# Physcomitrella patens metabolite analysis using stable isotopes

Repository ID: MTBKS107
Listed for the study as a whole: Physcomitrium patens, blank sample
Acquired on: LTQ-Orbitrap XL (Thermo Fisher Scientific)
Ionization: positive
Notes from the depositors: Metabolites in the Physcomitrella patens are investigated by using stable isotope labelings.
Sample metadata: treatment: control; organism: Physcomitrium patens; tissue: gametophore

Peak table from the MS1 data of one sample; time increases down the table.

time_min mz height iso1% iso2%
54.65 747.516 2.3e4 41 -
54.65 1010.657 2.3e4 58 17
54.71 585.461 6.7e4 37 -
54.71 940.615 4.4e4 59 15
54.71 947.528 3.5e4 53 13
54.76 931.554 4.9e4 52 16
54.91 934.661 1.3e5 52 15
54.91 948.677 2.0e4 44 20
54.96 939.617 3.0e4 - -
55.06 792.575 1.0e5 50 10
55.06 797.530 2.2e4 48 11
55.27 841.536 2.9e4 49 7
55.27 835.626 2.8e4 30 -
55.37 282.284 1.2e5 20 -
55.42 825.562 8.5e4 45 12
55.42 834.622 5.4e4 - -
55.47 1234.379 7.0e4 109 104
55.47 1086.339 5.0e4 - -
55.47 1074.321 2.7e4 - -
55.47 1089.337 2.6e4 50 -
55.47 1026.334 2.1e4 - -
55.66 792.573 9.9e4 54 12
55.66 847.545 7.7e4 56 15
55.66 856.605 6.8e4 53 11
55.66 863.519 3.2e4 58 10
55.66 663.508 2.2e4 44 -
55.66 912.632 2.0e4 55 12
55.86 1002.628 5.9e4 58 19
55.91 518.412 1.9e4 25 -
56.07 593.283 1.6e5 38 7
56.07 932.642 8.2e4 47 15
56.07 1008.675 7.4e4 59 19
56.07 1013.630 3.0e4 47 19
56.07 876.595 1.9e4 50 -
56.07 876.813 1.9e4 - -
56.12 952.611 5.3e4 55 19
56.17 902.830 7.8e4 64 17
56.17 937.597 2.9e4 50 13
56.31 628.202 1.3e5 54 28
56.31 642.218 6.6e4 44 24
56.36 371.105 2.1e4 28 17
56.47 763.528 1.1e5 - -
56.47 774.544 4.7e4 54 14
56.51 797.527 1.0e5 47 10
56.51 806.588 4.7e4 52 9
56.56 709.525 1.0e5 19 -
56.70 1087.339 5.3e4 75 -
56.70 1370.978 2.8e4 96 -
56.70 747.533 2.6e4 42 -
56.75 958.662 1.6e5 56 15
56.75 983.587 1.2e5 59 19
56.75 963.618 1.1e5 - -
56.75 721.518 9.7e4 41 8
56.75 992.647 4.4e4 62 18
56.75 999.561 2.7e4 53 -
56.75 1105.685 2.0e4 55 27
56.75 557.104 2.0e4 - -
56.84 663.464 1.7e5 44 -
56.84 736.555 1.5e5 40 -
56.84 637.493 7.2e4 33 -
56.84 885.382 2.0e4 - -
56.88 617.524 7.4e4 36 -
56.88 799.548 4.7e4 51 -
56.88 779.579 4.6e4 57 -
56.88 835.547 4.4e4 50 -
56.88 961.603 3.0e4 - -
56.88 470.295 3.0e4 - -
56.88 941.635 2.9e4 - -
56.88 508.266 2.4e4 - -
56.88 498.281 2.3e4 - -
56.88 573.496 2.3e4 - -
56.92 110.022 1.6e5 - -
